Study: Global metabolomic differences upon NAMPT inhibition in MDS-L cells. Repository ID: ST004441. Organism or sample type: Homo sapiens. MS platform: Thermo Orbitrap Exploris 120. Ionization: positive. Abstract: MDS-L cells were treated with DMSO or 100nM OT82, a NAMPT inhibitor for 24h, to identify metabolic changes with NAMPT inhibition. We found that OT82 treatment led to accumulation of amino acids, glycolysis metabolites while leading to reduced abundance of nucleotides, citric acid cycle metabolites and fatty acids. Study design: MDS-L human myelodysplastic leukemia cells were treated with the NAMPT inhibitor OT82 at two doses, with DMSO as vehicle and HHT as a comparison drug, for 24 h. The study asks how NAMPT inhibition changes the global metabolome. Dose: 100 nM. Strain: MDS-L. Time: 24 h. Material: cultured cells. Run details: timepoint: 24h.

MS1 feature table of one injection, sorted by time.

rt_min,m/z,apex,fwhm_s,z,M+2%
2.27,182.009,1.4e5,2,-,-
2.27,209.154,1.4e5,2,-,-
2.27,199.169,7.1e4,2,-,-
2.27,111.117,5.1e4,2,-,-
2.27,678.399,4.1e4,2,-,-
2.27,474.285,1.5e5,3,-,-
2.27,653.406,9.4e4,2,2,-
2.27,655.884,7.3e4,1,2,-
2.27,429.227,4.0e4,2,-,-
2.27,116.524,3.5e4,3,-,-
2.27,385.293,3.3e4,2,-,-
2.28,479.241,2.1e5,1,1,-
2.28,502.317,1.7e5,1,1,-
2.28,631.393,1.5e5,1,2,-
2.28,633.871,1.1e5,1,2,-
2.28,457.259,5.7e4,1,-,-
2.28,570.239,4.6e4,1,-,-
2.28,244.227,3.7e4,1,-,-
2.28,473.345,3.6e4,3,-,-
2.28,609.380,1.7e5,2,2,-
2.28,611.857,1.6e5,2,2,-
2.28,614.335,5.1e4,1,-,-
2.28,547.163,4.4e4,1,-,-
2.28,542.207,3.9e4,1,-,-
2.28,685.436,3.4e4,17,-,-
2.28,228.196,3.2e4,10,-,-
2.28,424.363,3.0e4,2,-,-
2.29,587.367,2.1e5,1,2,-
2.29,589.844,1.9e5,2,2,-
2.29,592.322,6.1e4,1,-,-
2.29,68.994,5.9e4,2,-,-
2.29,444.275,5.7e4,2,1,-
2.29,421.199,4.5e4,3,-,-
2.29,416.243,3.6e4,2,-,-
2.29,281.165,3.0e4,1,-,-
2.29,131.035,2.9e4,1,-,-
2.29,83.061,4.2e5,1,-,-
2.29,565.354,3.0e5,2,2,-
2.29,567.831,2.1e5,1,2,-
2.29,123.080,1.0e5,2,-,-
2.29,570.309,6.4e4,2,2,-
2.29,545.818,2.6e5,1,2,-
2.29,321.204,1.9e5,3,-,-
2.29,444.251,7.5e4,1,1,-
2.29,421.175,7.2e4,1,-,-
2.29,548.296,6.0e4,1,2,-
2.29,831.572,3.3e4,4,-,-
2.30,543.340,2.6e5,2,2,-
2.30,536.166,4.7e4,6,-,-
2.30,602.448,4.2e4,1,-,-
2.30,344.280,4.2e4,2,-,-
2.30,521.327,3.2e5,1,2,-
2.30,523.805,2.3e5,2,2,-
2.30,326.378,1.2e5,3,1,-
2.30,263.128,8.5e4,2,-,-
2.30,526.283,6.4e4,1,2,-
2.30,316.248,5.8e4,2,-,-
2.30,333.204,4.0e4,4,-,-
2.31,430.259,3.9e5,1,1,-
2.31,433.178,2.1e5,1,-,-
2.31,501.792,2.1e5,2,2,-
2.31,450.204,2.1e5,1,-,-
2.31,455.160,2.1e5,1,1,31
2.31,251.128,1.9e5,2,1,-
2.31,499.314,1.9e5,2,2,-
2.31,480.233,1.5e5,1,1,-
2.31,504.270,7.4e4,1,2,-
2.31,435.175,6.5e4,2,-,-
2.31,423.157,5.2e4,1,-,-
2.31,558.422,4.8e4,2,-,-
2.31,385.201,4.2e4,1,-,-
2.31,178.068,4.0e4,2,-,-
2.31,322.207,3.5e4,3,-,-
2.31,479.779,8.7e4,1,2,-
2.31,514.395,6.1e4,2,-,-
2.31,297.242,4.7e4,2,-,-
2.31,936.568,3.4e4,1,-,-
2.32,319.224,8.1e4,3,-,-
2.32,482.256,5.4e4,1,2,-
2.32,342.300,3.9e4,2,-,-
2.32,449.295,2.9e4,8,-,-
2.32,419.183,3.8e5,2,1,-
2.32,397.201,1.6e5,2,1,-
2.32,470.369,6.0e4,2,-,-
2.32,440.243,5.5e4,2,1,-
2.33,426.343,5.9e4,2,-,-
2.33,209.154,1.7e5,1,1,-
2.33,387.272,1.0e5,1,1,-
2.33,194.154,5.9e4,2,-,-
2.33,431.298,4.1e4,2,-,-
2.33,804.490,4.1e4,1,-,-
2.34,382.316,5.8e4,2,-,-
2.34,243.136,4.5e4,2,-,-
2.34,321.264,3.7e4,1,-,-
2.34,760.464,3.5e4,2,-,-
2.34,432.191,3.4e4,1,-,-
2.34,299.219,1.7e5,2,1,-
2.34,343.246,1.4e5,2,1,-
2.34,338.290,6.6e4,2,-,-
2.34,391.165,6.3e4,1,-,-
2.34,90.009,6.1e4,1,-,-
2.34,289.154,1.0e5,2,1,-
2.34,241.177,8.4e4,2,-,-
2.34,312.230,7.6e4,2,-,-
2.34,384.230,6.5e4,1,-,-
2.34,277.237,6.4e4,2,-,-
2.34,219.196,5.2e4,2,-,-
2.34,294.264,4.8e4,2,-,-
2.34,361.154,4.7e4,1,-,-
2.34,339.172,4.2e4,1,-,-
2.34,322.295,3.2e4,1,-,-
2.35,267.172,3.0e5,2,1,-
2.35,235.169,5.4e4,2,-,-
2.35,255.193,3.2e4,1,-,-
2.36,391.203,5.1e4,1,-,-
2.36,369.220,4.1e4,1,-,-
2.36,358.368,2.3e5,4,1,-
2.36,90.008,3.5e4,1,-,-
2.37,99.056,3.7e5,2,-,-
2.37,83.061,3.4e5,1,-,-
2.37,128.118,2.2e5,2,-,-
2.37,126.103,1.6e5,2,-,-
2.37,87.092,1.6e5,2,-,-
2.37,284.331,1.1e5,7,-,-
2.37,111.092,9.0e4,2,-,-
2.37,162.104,6.9e4,1,-,-
2.37,122.071,6.5e4,2,-,-
2.37,365.136,4.1e5,2,1,-
2.37,330.264,3.0e5,3,1,-
2.37,358.295,2.4e5,3,1,-
2.37,388.212,9.5e4,2,1,-
2.37,313.238,8.5e4,2,1,-
2.37,198.185,6.5e4,2,-,-
2.37,163.075,5.5e4,2,-,-
2.37,351.193,4.7e4,3,-,-
2.37,343.154,3.9e4,2,-,-
2.37,411.094,3.2e4,1,-,-
2.38,440.421,2.1e5,2,1,-
2.38,342.337,2.1e5,5,1,-
2.38,459.356,1.1e5,2,1,-
2.38,445.256,1.0e5,1,1,-
2.38,437.374,4.8e4,2,1,-
2.38,492.228,4.3e4,1,-,-
2.38,708.512,4.2e4,9,-,-
2.38,468.332,4.1e4,2,-,-
2.38,771.477,3.7e4,1,2,-
2.38,773.954,4.1e4,2,2,-
2.38,469.293,4.0e4,3,-,-
2.38,406.280,3.6e4,2,-,-
2.39,444.309,4.2e5,1,1,-
2.39,383.204,1.2e5,2,1,-
2.39,751.941,7.4e4,2,2,-
2.39,221.154,6.1e4,1,-,-
2.39,749.464,6.1e4,2,2,-
2.39,493.314,3.4e4,1,-,-
2.39,729.928,1.0e5,1,2,-
2.39,727.451,7.7e4,2,2,-
2.39,306.264,5.6e4,2,-,-
2.39,393.309,3.9e4,4,-,-
2.39,732.406,3.2e4,1,2,-
2.40,707.915,1.2e5,1,2,-
2.40,405.261,9.1e4,2,-,-
2.40,707.170,8.8e4,5,-,-
2.40,449.287,5.4e4,2,-,-
2.40,710.393,4.7e4,1,2,-
2.40,709.168,4.4e4,5,1,-
2.40,200.201,4.0e4,2,-,-
2.40,368.352,2.3e5,4,-,-
2.40,705.437,1.4e5,2,2,-
2.40,361.235,9.7e4,2,-,-
2.40,702.214,8.7e4,4,1,41
2.40,356.280,6.1e4,1,-,-
2.40,400.306,5.0e4,2,-,-
2.40,730.245,4.5e4,4,1,42
2.40,572.437,4.4e4,2,-,-
2.40,384.311,3.9e4,1,-,-
2.41,683.424,2.2e5,2,2,-
2.41,685.902,1.7e5,2,2,-
2.41,405.167,8.1e4,2,-,-
2.41,688.380,5.6e4,2,2,-
2.41,428.243,3.1e4,2,-,-
2.41,663.889,2.3e5,1,2,-
2.41,309.326,1.1e5,5,-,-
2.41,528.411,5.0e4,2,-,-
2.42,661.411,2.8e5,1,2,-
2.42,279.159,2.3e5,2,1,-
2.42,666.366,1.1e5,1,2,-
2.42,644.354,9.7e4,2,2,-
2.42,112.087,9.6e4,4,-,-
2.42,708.170,5.9e4,4,-,-
2.42,159.969,4.1e4,4,-,-
2.42,70.065,3.7e4,2,-,-
2.42,394.329,3.6e4,1,-,-
2.42,301.141,3.5e4,1,-,-
2.42,641.876,3.5e5,2,2,-
2.42,639.398,3.5e5,1,2,-
2.42,149.023,9.3e4,2,-,-
2.42,484.384,7.3e4,2,-,-
2.42,489.340,4.0e4,1,-,-
2.42,653.414,3.7e4,2,-,-
